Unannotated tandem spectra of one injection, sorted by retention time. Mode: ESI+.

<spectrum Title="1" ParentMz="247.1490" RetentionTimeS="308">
<mz_array>165.1032 147.0924 123.0926 96.0814 166.1098</mz_array>
<intensity_array>999 524 268 185 46</intensity_array>
</spectrum>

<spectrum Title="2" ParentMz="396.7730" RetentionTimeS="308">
<mz_array>112.1127 114.0925 213.1959 100.1142 276.7266 210.1476 343.3088 209.1679 196.1690 333.2644</mz_array>
<intensity_array>999 637 442 343 282 264 256 242 225 215</intensity_array>
</spectrum>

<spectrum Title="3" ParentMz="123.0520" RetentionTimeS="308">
<mz_array>107.0493 77.0440 78.0428 77.0378 79.0597 108.0588 106.0664 105.0698 95.0839 79.0546</mz_array>
<intensity_array>999 488 415 413 356 307 243 221 205 183</intensity_array>
</spectrum>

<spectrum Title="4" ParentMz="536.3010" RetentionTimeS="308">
<mz_array>408.2849 519.2562 133.0850 464.8399 473.3500 111.1043 112.1111 114.0904 464.3359 465.3405</mz_array>
<intensity_array>999 589 535 411 397 370 362 346 304 280</intensity_array>
</spectrum>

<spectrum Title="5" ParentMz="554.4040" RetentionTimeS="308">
<mz_array>341.2483 537.4034 114.0929 227.1757 228.1591 311.2408 410.2967 166.1259 349.1827 454.3355</mz_array>
<intensity_array>999 940 833 776 590 518 420 359 352 344</intensity_array>
</spectrum>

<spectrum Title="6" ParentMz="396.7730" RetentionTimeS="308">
<mz_array>112.1135 114.0919 100.1116 326.2834 285.2401 276.7323 196.1677 213.1941 297.1633 220.1842</mz_array>
<intensity_array>999 902 545 522 498 462 446 446 339 329</intensity_array>
</spectrum>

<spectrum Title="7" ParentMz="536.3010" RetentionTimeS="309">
<mz_array>464.8247 465.3305 114.0949 112.1115 226.1855 207.1332 207.0694 149.0299 351.7422 264.0944</mz_array>
<intensity_array>999 644 420 329 281 276 270 257 254 241</intensity_array>
</spectrum>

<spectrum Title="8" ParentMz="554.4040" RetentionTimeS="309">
<mz_array>227.1789 311.2359 537.3935 114.0971 114.0896 453.3493 340.2595 354.2398 112.1136 454.3366</mz_array>
<intensity_array>999 806 713 673 667 528 466 404 343 341</intensity_array>
</spectrum>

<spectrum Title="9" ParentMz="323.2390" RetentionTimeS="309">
<mz_array>112.1123 125.0604 100.1122 113.0606 242.1174 212.1640</mz_array>
<intensity_array>999 197 137 133 56 53</intensity_array>
</spectrum>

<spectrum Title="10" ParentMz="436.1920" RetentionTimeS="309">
<mz_array>112.1134 207.0679 149.0233 418.3082 418.3418 265.1126 210.1468 436.1924 135.0879 194.1280</mz_array>
<intensity_array>999 255 213 204 182 171 160 146 137 126</intensity_array>
</spectrum>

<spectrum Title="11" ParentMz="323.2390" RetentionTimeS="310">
<mz_array>112.1123 125.0602 100.1117 113.0608 212.1659 83.0853 242.1172</mz_array>
<intensity_array>999 266 141 132 53 41 40</intensity_array>
</spectrum>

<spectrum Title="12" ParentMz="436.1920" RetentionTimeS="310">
<mz_array>112.1147 112.1095 436.1982 149.0242 207.0664 418.3397 418.3116 391.2153 217.1011 354.1746</mz_array>
<intensity_array>999 526 395 348 298 274 258 217 210 190</intensity_array>
</spectrum>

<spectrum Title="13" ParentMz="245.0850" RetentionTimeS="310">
<mz_array>147.0808 163.1206 167.0874 130.0758 230.1028 91.0542 156.0831 144.0950 67.0540 131.0907</mz_array>
<intensity_array>999 467 277 226 226 200 188 170 159 157</intensity_array>
</spectrum>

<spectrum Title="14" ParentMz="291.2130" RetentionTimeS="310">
<mz_array>209.1642 109.0762 127.0882 191.1563 210.1740 209.1302 192.1612 81.0449 110.0776</mz_array>
<intensity_array>999 878 531 265 101 100 48 44 43</intensity_array>
</spectrum>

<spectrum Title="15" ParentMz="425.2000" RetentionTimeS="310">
<mz_array>112.1126 114.0931 210.1513 196.1684 100.1131 213.1999 148.1240 268.7177 264.1101 326.2798</mz_array>
<intensity_array>999 588 524 304 231 230 226 209 207 192</intensity_array>
</spectrum>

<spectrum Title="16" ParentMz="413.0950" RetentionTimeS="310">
<mz_array>112.1138 250.1521 212.1252 291.0863 105.0332 120.0866 326.2865 87.0483 100.1116 332.1801</mz_array>
<intensity_array>999 369 300 285 274 247 232 223 218 211</intensity_array>
</spectrum>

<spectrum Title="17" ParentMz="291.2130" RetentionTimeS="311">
<mz_array>209.1655 109.0765 127.0877 192.1399 191.1566 110.0587 209.1306 210.1683 191.1183 274.2224</mz_array>
<intensity_array>999 716 517 204 196 156 127 106 84 74</intensity_array>
</spectrum>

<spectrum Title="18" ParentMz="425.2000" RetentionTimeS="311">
<mz_array>114.0924 112.1112 210.1530 341.2644 112.1178 114.1017 305.1589 220.1902 196.1702 228.1654</mz_array>
<intensity_array>999 687 652 434 429 411 395 309 298 291</intensity_array>
</spectrum>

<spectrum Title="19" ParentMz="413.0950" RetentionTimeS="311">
<mz_array>250.1445 100.1122 291.0773 105.0332 291.0875 130.0512 112.1123 112.1205 395.2652 114.0897</mz_array>
<intensity_array>999 606 367 343 326 319 280 268 217 205</intensity_array>
</spectrum>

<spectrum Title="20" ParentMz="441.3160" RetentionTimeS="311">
<mz_array>210.1494 198.1515 297.2545 170.1571 314.2832 337.2164 114.0928 209.1646 227.1757 112.1121</mz_array>
<intensity_array>999 705 345 229 200 179 158 130 124 124</intensity_array>
</spectrum>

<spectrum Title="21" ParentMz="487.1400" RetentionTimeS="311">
<mz_array>470.2119 293.2125 471.2206 457.1536 234.1142 469.2021 427.1452 210.1494 135.0822 469.2218</mz_array>
<intensity_array>999 220 128 117 111 105 86 54 52 47</intensity_array>
</spectrum>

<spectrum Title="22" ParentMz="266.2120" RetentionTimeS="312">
<mz_array>248.2381 185.0845 83.0861 126.1278 123.1171 109.0999 149.0203 249.2447 166.1572 150.0308</mz_array>
<intensity_array>999 414 376 348 198 155 112 111 95 68</intensity_array>
</spectrum>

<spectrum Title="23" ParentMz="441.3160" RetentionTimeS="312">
<mz_array>210.1484 198.1503 210.1569 170.1561 297.2549 228.1601 424.3136 314.2874 209.1629 114.0921</mz_array>
<intensity_array>999 871 365 331 253 250 230 224 214 205</intensity_array>
</spectrum>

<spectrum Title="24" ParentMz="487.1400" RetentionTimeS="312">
<mz_array>470.2132 293.2152 469.2090 471.2162 444.2442 235.1184 427.2032 211.1318 209.1209 311.2232</mz_array>
<intensity_array>999 147 136 89 76 76 64 59 58 57</intensity_array>
</spectrum>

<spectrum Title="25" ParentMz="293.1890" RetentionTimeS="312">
<mz_array>193.1340 212.1080 211.1432 170.0973 194.1385 211.1524 112.1124 81.0459</mz_array>
<intensity_array>999 974 165 100 93 79 54 43</intensity_array>
</spectrum>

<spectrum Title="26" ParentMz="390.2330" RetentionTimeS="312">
<mz_array>308.1864 290.1771 309.1890 112.1138 114.0923 291.1759 290.1633 206.1173 170.0913 373.2611</mz_array>
<intensity_array>999 282 262 139 88 62 54 46 41 41</intensity_array>
</spectrum>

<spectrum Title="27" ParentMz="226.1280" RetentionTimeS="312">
<mz_array>196.1132 210.1281 211.1359 157.0895 182.0946 197.1182 170.0977 212.1402 165.0742 183.1043</mz_array>
<intensity_array>999 829 807 338 193 144 143 107 55 54</intensity_array>
</spectrum>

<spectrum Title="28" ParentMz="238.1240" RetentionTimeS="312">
<mz_array>223.1341 222.1259 223.1466 195.1048 222.1365 98.0270 196.1113 131.0797 181.0875 182.0976</mz_array>
<intensity_array>999 441 317 313 259 129 129 125 115 114</intensity_array>
</spectrum>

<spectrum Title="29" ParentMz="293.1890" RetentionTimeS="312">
<mz_array>212.1079 193.1335 211.1436 170.0961</mz_array>
<intensity_array>999 314 131 79</intensity_array>
</spectrum>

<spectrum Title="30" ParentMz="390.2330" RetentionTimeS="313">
<mz_array>308.1847 308.1977 290.1798 114.0915 309.1880 112.1147 112.1093 373.2583 148.1203 123.0881</mz_array>
<intensity_array>999 610 351 301 269 164 142 132 118 100</intensity_array>
</spectrum>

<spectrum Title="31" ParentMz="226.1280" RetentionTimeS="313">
<mz_array>211.1350 196.1126 210.1273 210.1380 196.1234 197.1177 182.0972 183.1049 171.1037 226.1281</mz_array>
<intensity_array>999 917 834 267 239 202 156 98 89 76</intensity_array>
</spectrum>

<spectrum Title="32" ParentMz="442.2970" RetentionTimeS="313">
<mz_array>114.0925 228.1610 442.2950 341.2511 227.1797 245.1849 341.2346 112.1123 340.2639 424.2930</mz_array>
<intensity_array>999 584 291 254 133 132 127 126 121 119</intensity_array>
</spectrum>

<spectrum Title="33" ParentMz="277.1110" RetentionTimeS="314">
<mz_array>100.1149 124.0746 182.1537 196.1700 114.0906 201.0458 141.1138 77.0403 134.0990 179.0842</mz_array>
<intensity_array>999 935 911 675 578 567 496 399 386 374</intensity_array>
</spectrum>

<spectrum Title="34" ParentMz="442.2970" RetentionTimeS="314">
<mz_array>114.0917 228.1607 112.1120 341.2457 245.1901 358.2670 370.2638 424.2486 227.1754 256.1915</mz_array>
<intensity_array>999 376 228 219 179 143 128 96 95 95</intensity_array>
</spectrum>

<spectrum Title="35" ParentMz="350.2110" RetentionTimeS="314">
<mz_array>261.1965 293.1370 293.1759 268.1334 112.1144 308.2431 268.1696 333.1819 191.1177 226.1637</mz_array>
<intensity_array>999 567 268 251 237 121 102 96 94 92</intensity_array>
</spectrum>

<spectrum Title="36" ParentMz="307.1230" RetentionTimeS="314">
<mz_array>290.2113 225.1599 207.1490 143.0816 262.2234 114.0947 289.2262 225.0802 112.1154 226.1004</mz_array>
<intensity_array>999 502 195 185 96 88 84 81 77 76</intensity_array>
</spectrum>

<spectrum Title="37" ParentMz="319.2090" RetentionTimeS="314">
<mz_array>137.0718 237.1618 155.0831 219.1511 109.0779 238.1639 261.1138 238.1923 278.1327 109.0832</mz_array>
<intensity_array>999 921 262 165 115 84 59 48 47 42</intensity_array>
</spectrum>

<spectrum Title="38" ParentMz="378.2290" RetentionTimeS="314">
<mz_array>112.1127 184.1361 297.1817 114.0912 102.0571 360.1977 378.2251 361.1573 291.1614 297.1954</mz_array>
<intensity_array>999 526 350 338 338 183 182 159 149 139</intensity_array>
</spectrum>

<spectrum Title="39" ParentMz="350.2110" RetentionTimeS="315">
<mz_array>293.1376 261.1978 268.1339 293.1736 112.1138 333.1718 308.2360 350.2123 135.0794 292.2266</mz_array>
<intensity_array>999 792 355 355 318 177 160 120 109 104</intensity_array>
</spectrum>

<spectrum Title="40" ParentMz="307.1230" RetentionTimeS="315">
<mz_array>225.1618 290.2213 290.2092 219.1350 207.1516 143.0803 289.2224 149.0299 143.0898 226.1346</mz_array>
<intensity_array>999 998 735 280 253 249 190 174 163 152</intensity_array>
</spectrum>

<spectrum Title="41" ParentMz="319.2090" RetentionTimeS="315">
<mz_array>137.0718 237.1603 219.1504 155.0825 238.1653 109.0754 220.1579</mz_array>
<intensity_array>999 950 249 201 94 60 44</intensity_array>
</spectrum>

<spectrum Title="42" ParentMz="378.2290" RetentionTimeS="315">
<mz_array>112.1133 184.1345 361.2524 321.1282 291.1556 297.1825 114.0904 187.0882 317.1761 168.1454</mz_array>
<intensity_array>999 375 256 242 241 207 202 193 185 181</intensity_array>
</spectrum>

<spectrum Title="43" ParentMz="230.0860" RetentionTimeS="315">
<mz_array>130.0290 148.0402 102.0361 131.0399 131.0316</mz_array>
<intensity_array>999 346 77 63 46</intensity_array>
</spectrum>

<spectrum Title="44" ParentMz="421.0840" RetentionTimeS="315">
<mz_array>265.1079 207.0669 229.0491 149.0247 112.1115 266.1124 171.0048 112.1192 375.1011 208.0649</mz_array>
<intensity_array>999 994 671 404 160 88 87 52 51 48</intensity_array>
</spectrum>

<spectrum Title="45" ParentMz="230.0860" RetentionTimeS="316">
<mz_array>130.0290 148.0401 102.0346 131.0333</mz_array>
<intensity_array>999 307 108 77</intensity_array>
</spectrum>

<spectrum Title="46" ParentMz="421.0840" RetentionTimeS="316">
<mz_array>265.1075 207.0657 229.0472 149.0230 112.1137 114.0936 266.1135 171.0037 139.0828 189.0533</mz_array>
<intensity_array>999 979 869 382 133 116 116 70 58 56</intensity_array>
</spectrum>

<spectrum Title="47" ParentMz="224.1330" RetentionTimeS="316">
<mz_array>96.0822 125.0646 209.1183 124.0767 125.0560 114.0902 208.1182 208.1074 83.0853 114.0988</mz_array>
<intensity_array>999 560 499 467 385 340 273 234 212 200</intensity_array>
</spectrum>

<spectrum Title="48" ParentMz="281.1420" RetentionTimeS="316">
<mz_array>207.1005 223.1339 200.1075 112.1102 95.0895 91.0577 223.1240 105.0739 208.1056 271.1578</mz_array>
<intensity_array>999 261 240 231 223 203 194 164 161 158</intensity_array>
</spectrum>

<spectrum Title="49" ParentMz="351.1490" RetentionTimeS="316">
<mz_array>293.1373 253.1074 223.1803 112.1156 123.0810 294.1440 195.0613 123.0437 123.0871 165.0939</mz_array>
<intensity_array>999 347 335 282 252 121 102 90 82 65</intensity_array>
</spectrum>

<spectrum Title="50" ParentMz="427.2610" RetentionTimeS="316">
<mz_array>427.2646 112.1145 89.0598 114.0942 114.0883 147.1047 346.1860 410.2331 184.1721 345.1838</mz_array>
<intensity_array>999 674 456 346 229 223 174 162 161 147</intensity_array>
</spectrum>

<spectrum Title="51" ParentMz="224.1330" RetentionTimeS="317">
<mz_array>208.1119 96.0791 124.0759 69.0720 125.0592 182.1029 79.0548 114.0947 209.1254 114.0890</mz_array>
<intensity_array>999 858 481 477 458 366 329 301 295 273</intensity_array>
</spectrum>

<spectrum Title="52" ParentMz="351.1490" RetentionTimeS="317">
<mz_array>253.1069 293.1351 112.1127 223.1785 195.0626 123.0833 223.1909 251.1235 251.1739 114.0889</mz_array>
<intensity_array>999 954 414 382 277 256 135 133 115 114</intensity_array>
</spectrum>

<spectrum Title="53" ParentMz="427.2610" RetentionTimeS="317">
<mz_array>114.0944 112.1125 89.0594 409.2466 103.0769 346.1606 114.0887 184.1646 410.2133 113.1166</mz_array>
<intensity_array>999 732 558 488 470 432 385 379 375 358</intensity_array>
</spectrum>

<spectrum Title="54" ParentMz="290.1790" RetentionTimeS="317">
<mz_array>262.2155 122.0602 179.1331 136.0759 272.2047 192.1428 136.0814 123.0674 263.2188 122.0670</mz_array>
<intensity_array>999 763 688 628 454 419 346 276 250 247</intensity_array>
</spectrum>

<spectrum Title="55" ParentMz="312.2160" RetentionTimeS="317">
<mz_array>231.1133 83.0604 131.0525 212.1665 231.1555 230.1189 112.1121 213.1019 149.1301 103.0552</mz_array>
<intensity_array>999 159 113 111 73 50 49 48 47 42</intensity_array>
</spectrum>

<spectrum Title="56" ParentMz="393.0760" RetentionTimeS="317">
<mz_array>245.1345 112.1110 277.0708 347.1777 289.1377 112.1163 114.0911 129.0583 129.0508 231.0863</mz_array>
<intensity_array>999 879 758 756 609 578 545 428 422 383</intensity_array>
</spectrum>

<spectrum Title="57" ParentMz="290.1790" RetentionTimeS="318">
<mz_array>262.2169 136.0744 263.2289 272.2008 179.1295 208.1338 208.1773 208.1640 208.1454 122.0642</mz_array>
<intensity_array>999 718 600 593 559 448 436 419 356 343</intensity_array>
</spectrum>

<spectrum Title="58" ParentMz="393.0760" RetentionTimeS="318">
<mz_array>112.1125 347.1797 277.0730 245.1300 305.1784 245.1425 129.0539 311.2112 173.0580 375.2711</mz_array>
<intensity_array>999 804 742 601 559 532 524 372 355 352</intensity_array>
</spectrum>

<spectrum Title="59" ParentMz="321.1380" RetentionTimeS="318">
<mz_array>263.1266 303.1600 193.0887 261.1102 239.0899 240.1011 100.1129 221.1753 264.1270 239.1215</mz_array>
<intensity_array>999 941 931 550 491 486 463 445 428 360</intensity_array>
</spectrum>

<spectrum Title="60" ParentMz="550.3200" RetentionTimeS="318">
<mz_array>112.1102 451.8435 533.2938 374.1913 371.7863 426.2650 207.0691 533.3417 364.2187 514.2457</mz_array>
<intensity_array>999 740 678 663 574 545 515 509 497 456</intensity_array>
</spectrum>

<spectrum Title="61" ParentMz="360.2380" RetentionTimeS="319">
<mz_array>74.0621 155.1081 246.1682 112.1134 279.1725 260.1171 319.1551 278.1844 260.1298 192.1718</mz_array>
<intensity_array>999 965 934 856 742 713 645 555 495 429</intensity_array>
</spectrum>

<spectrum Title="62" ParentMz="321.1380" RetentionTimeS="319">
<mz_array>303.1574 239.1198 240.1048 193.0853 223.0957 114.0956 221.1188 239.1745 263.1425 239.1423</mz_array>
<intensity_array>999 623 418 382 355 340 332 319 300 290</intensity_array>
</spectrum>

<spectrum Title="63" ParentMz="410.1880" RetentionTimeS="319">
<mz_array>112.1119 210.1578 395.1902 114.0907 328.1565 331.1391 266.2039 393.2835 393.2054 83.0899</mz_array>
<intensity_array>999 451 235 214 203 180 167 155 151 149</intensity_array>
</spectrum>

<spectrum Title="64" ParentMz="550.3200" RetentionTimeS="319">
<mz_array>130.0552 301.0912 135.0803 112.1121 532.3053 385.2333 422.2989 533.2508 359.7271 492.2906</mz_array>
<intensity_array>999 977 829 731 606 551 507 482 398 386</intensity_array>
</spectrum>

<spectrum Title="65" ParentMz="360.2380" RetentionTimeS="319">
<mz_array>74.0599 278.1771 246.1732 279.1714 319.1593 109.1081 155.1064 342.2469 112.1119 342.2047</mz_array>
<intensity_array>999 749 639 622 428 417 415 383 345 342</intensity_array>
</spectrum>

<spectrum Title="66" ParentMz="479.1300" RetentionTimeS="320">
<mz_array>265.1085 207.0654 149.0240 417.1914 112.1123 375.0990 215.0527 179.0325 375.1115 421.1086</mz_array>
<intensity_array>999 363 159 152 100 80 69 68 62 59</intensity_array>
</spectrum>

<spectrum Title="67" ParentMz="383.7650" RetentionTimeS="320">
<mz_array>114.0914 112.1142 196.1719 267.0975 379.2895 100.1107 240.2058 182.1529 210.1505 100.1166</mz_array>
<intensity_array>999 915 664 558 524 519 294 281 268 250</intensity_array>
</spectrum>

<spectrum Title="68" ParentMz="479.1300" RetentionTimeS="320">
<mz_array>265.1091 207.0656 417.1893 149.0244 375.1115 179.0309 462.2913 112.1094 305.1027 418.1956</mz_array>
<intensity_array>999 260 240 175 115 97 74 68 50 45</intensity_array>
</spectrum>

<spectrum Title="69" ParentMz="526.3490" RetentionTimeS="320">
<mz_array>114.0926 228.1604 341.2453 526.3544 210.1470 324.7622 454.3365 268.2270 453.8297 275.2064</mz_array>
<intensity_array>999 372 370 335 300 248 242 235 228 214</intensity_array>
</spectrum>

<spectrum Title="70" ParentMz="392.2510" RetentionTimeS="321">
<mz_array>374.2717 112.1107 114.0913 335.1895 375.2759 289.1308 347.1739 231.0978 375.2046 231.0875</mz_array>
<intensity_array>999 760 645 514 430 429 401 344 326 306</intensity_array>
</spectrum>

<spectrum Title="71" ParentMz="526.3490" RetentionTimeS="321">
<mz_array>114.0904 268.2155 341.2443 210.1469 228.1580 245.1846 331.7499 114.0961 228.1708 324.7522</mz_array>
<intensity_array>999 685 685 627 607 491 468 388 381 363</intensity_array>
</spectrum>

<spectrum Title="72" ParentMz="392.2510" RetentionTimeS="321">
<mz_array>392.2467 347.1740 112.1108 114.0905 374.2630 305.1757 374.2784 335.1815 333.1714 123.0833</mz_array>
<intensity_array>999 966 925 832 746 682 667 656 638 607</intensity_array>
</spectrum>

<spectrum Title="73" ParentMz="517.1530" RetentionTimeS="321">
<mz_array>112.1122 316.1795 457.1547 371.2850 149.0257 481.8226 428.9052</mz_array>
<intensity_array>999 601 467 456 430 388 359</intensity_array>
</spectrum>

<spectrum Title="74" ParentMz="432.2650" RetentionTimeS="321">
<mz_array>146.0812 128.0720 432.2614 246.1691 112.1135 114.0930 147.0870 303.1773 375.2188</mz_array>
<intensity_array>999 344 255 187 116 115 67 67 51</intensity_array>
</spectrum>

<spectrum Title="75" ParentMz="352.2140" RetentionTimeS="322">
<mz_array>112.1124 295.1533 135.0856 163.1473 114.0970 270.1485 109.0709 241.1414 100.1123 334.1806</mz_array>
<intensity_array>999 91 69 64 63 61 57 55 53 52</intensity_array>
</spectrum>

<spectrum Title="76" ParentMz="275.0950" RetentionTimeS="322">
<mz_array>194.0981 105.0334 194.1198 153.0815 217.0678 148.0779 91.0625 257.2066 107.0600 229.1342</mz_array>
<intensity_array>999 971 901 872 799 785 772 679 654 654</intensity_array>
</spectrum>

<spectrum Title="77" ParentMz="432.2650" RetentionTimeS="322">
<mz_array>146.0820 128.0710 246.1723 112.1111 375.1985 114.0904 112.1177 303.1820 373.2059 147.0830</mz_array>
<intensity_array>999 235 95 67 59 53 52 51 43 42</intensity_array>
</spectrum>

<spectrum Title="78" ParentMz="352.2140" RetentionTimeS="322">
<mz_array>112.1127 295.1496 352.2105 114.0902 121.1040 254.1234 123.0857 137.0945 219.1391 183.1021</mz_array>
<intensity_array>999 168 105 104 102 90 88 85 82 74</intensity_array>
</spectrum>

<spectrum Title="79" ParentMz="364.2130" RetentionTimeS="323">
<mz_array>112.1124 141.0905 112.1200 347.1883 114.0910 123.0861 123.0798 221.1219 277.1826 105.0330</mz_array>
<intensity_array>999 213 202 195 135 126 115 84 81 78</intensity_array>
</spectrum>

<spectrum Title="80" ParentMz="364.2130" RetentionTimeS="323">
<mz_array>112.1137 123.0842 114.0937 141.0906 307.1582 347.1911 346.2592 221.1181 277.1772 347.1779</mz_array>
<intensity_array>999 185 167 158 156 137 120 119 117 94</intensity_array>
</spectrum>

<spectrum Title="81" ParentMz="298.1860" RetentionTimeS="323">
<mz_array>216.1388 122.0967 201.1155 217.1373 283.1950 107.0733</mz_array>
<intensity_array>999 305 266 176 167 44</intensity_array>
</spectrum>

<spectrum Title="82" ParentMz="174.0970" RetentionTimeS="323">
<mz_array>158.0963 159.1053 91.0550 142.0795 119.0864 131.0864 115.0537 105.0704 133.1064 129.0701</mz_array>
<intensity_array>999 774 695 482 463 359 326 293 246 205</intensity_array>
</spectrum>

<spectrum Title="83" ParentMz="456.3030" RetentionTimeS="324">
<mz_array>112.1132 438.3250 359.2336 277.2234 114.0936 326.2371 236.1997 439.3322 438.3088 228.1598</mz_array>
<intensity_array>999 412 380 334 265 172 159 116 112 108</intensity_array>
</spectrum>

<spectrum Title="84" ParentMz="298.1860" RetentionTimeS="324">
<mz_array>216.1386 122.0972 217.1389 201.1166 283.1935 202.1186 159.0930</mz_array>
<intensity_array>999 314 283 265 130 45 40</intensity_array>
</spectrum>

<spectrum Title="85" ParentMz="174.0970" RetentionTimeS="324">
<mz_array>158.0971 159.1054 91.0554 142.0783 119.0860 133.1031 115.0554 117.0734 144.0856 131.0841</mz_array>
<intensity_array>999 722 716 430 381 338 301 253 222 222</intensity_array>
</spectrum>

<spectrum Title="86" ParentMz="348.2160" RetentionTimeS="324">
<mz_array>112.1135 267.1112 123.0778 261.1489 83.0889 291.1232 248.1865 330.2215 291.1624 207.1659</mz_array>
<intensity_array>999 252 162 145 129 122 118 116 109 104</intensity_array>
</spectrum>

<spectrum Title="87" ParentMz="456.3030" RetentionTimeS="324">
<mz_array>112.1107 277.2244 438.2685 438.3202 114.0919 359.2325 112.1182 413.2133 326.2363 439.3404</mz_array>
<intensity_array>999 607 529 500 472 465 377 329 269 256</intensity_array>
</spectrum>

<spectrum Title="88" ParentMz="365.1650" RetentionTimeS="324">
<mz_array>347.1842 112.1132 277.1781 307.1595 284.1362 221.1212 237.1095 347.1501 221.1117 307.1469</mz_array>
<intensity_array>999 663 642 441 364 348 324 309 296 289</intensity_array>
</spectrum>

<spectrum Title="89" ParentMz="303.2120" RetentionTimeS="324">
<mz_array>124.0770 98.0969 222.1523 206.1525 204.1375 122.0608 126.1255 203.1535 221.1605 152.0735</mz_array>
<intensity_array>999 909 628 377 298 276 222 220 161 121</intensity_array>
</spectrum>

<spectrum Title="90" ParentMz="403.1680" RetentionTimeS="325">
<mz_array>317.1560 303.1401 245.1388 118.0476 114.0904 114.0975 215.0885 112.1170 318.1572 403.1689</mz_array>
<intensity_array>999 434 310 272 194 158 158 145 142 140</intensity_array>
</spectrum>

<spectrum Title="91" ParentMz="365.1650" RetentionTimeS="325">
<mz_array>112.1118 221.1149 277.1790 347.1790 347.1933 307.1570 237.1104 348.1877 347.2454 123.0814</mz_array>
<intensity_array>999 733 560 498 489 430 361 283 251 199</intensity_array>
</spectrum>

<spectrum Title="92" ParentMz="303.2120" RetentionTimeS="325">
<mz_array>124.0785 222.1490 203.1607 126.1284 206.1547 122.0638 222.1839 145.1127 204.1355 222.1661</mz_array>
<intensity_array>999 889 475 350 323 321 312 310 244 235</intensity_array>
</spectrum>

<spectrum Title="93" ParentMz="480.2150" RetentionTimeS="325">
<mz_array>265.1072 207.0658 266.1115 149.0261 133.0858 189.0576 112.1126 480.2215</mz_array>
<intensity_array>999 280 99 62 59 53 52 44</intensity_array>
</spectrum>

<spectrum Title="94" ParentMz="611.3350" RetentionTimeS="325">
<mz_array>222.1901 431.2573 268.1882 266.1739 182.0869 240.1891 413.2398 182.0792 118.0911 593.4276</mz_array>
<intensity_array>999 975 591 531 432 403 377 370 301 284</intensity_array>
</spectrum>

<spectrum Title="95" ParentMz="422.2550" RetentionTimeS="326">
<mz_array>112.1115 422.2555 404.2880 335.2242 404.2188 365.1881 114.0951 149.0283 322.2442 123.0860</mz_array>
<intensity_array>999 977 459 354 328 321 292 267 256 245</intensity_array>
</spectrum>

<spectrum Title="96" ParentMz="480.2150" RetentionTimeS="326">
<mz_array>265.1075 207.0650 266.1079 133.0847 112.1087 89.0606 149.0250 102.0687 189.0548</mz_array>
<intensity_array>999 231 115 99 63 55 51 42 41</intensity_array>
</spectrum>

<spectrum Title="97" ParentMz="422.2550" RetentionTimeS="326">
<mz_array>112.1119 114.0914 404.2734 182.1550 340.1721 155.0778 123.0820 299.1898 405.1901 340.2185</mz_array>
<intensity_array>999 669 333 260 222 221 211 211 187 183</intensity_array>
</spectrum>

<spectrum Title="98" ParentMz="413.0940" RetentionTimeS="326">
<mz_array>112.1112 114.0910 291.0878 210.1507 114.1000 83.0878 135.0782 100.1160 395.1008 325.2230</mz_array>
<intensity_array>999 260 157 146 137 135 128 118 116 114</intensity_array>
</spectrum>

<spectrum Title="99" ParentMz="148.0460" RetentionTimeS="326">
<mz_array>77.0382 91.0557 132.0452 77.0437 120.0779 133.0566 132.0550 146.0592 120.0861 118.0660</mz_array>
<intensity_array>999 999 722 621 506 467 317 266 250 205</intensity_array>
</spectrum>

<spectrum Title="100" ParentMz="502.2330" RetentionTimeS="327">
<mz_array>502.2322 126.1322 112.1128 103.0388 133.0866 114.0913 485.2226 411.1855 117.0542 217.1186</mz_array>
<intensity_array>999 803 718 461 369 357 357 331 328 283</intensity_array>
</spectrum>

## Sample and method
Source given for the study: cover crops
Study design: Root exudates of about 19 cover crop species were profiled by untapped LC-MS/MS in data-dependent acquisition mode. Each species has about three replicates, alongside pooled QC and blank samples. The design supports comparing exudate profiles between species.
Preparation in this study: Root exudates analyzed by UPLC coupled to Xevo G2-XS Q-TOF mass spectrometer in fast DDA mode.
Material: root exudate
Title: CoverCrop RootExudates LCMS/MS DDA
MassIVE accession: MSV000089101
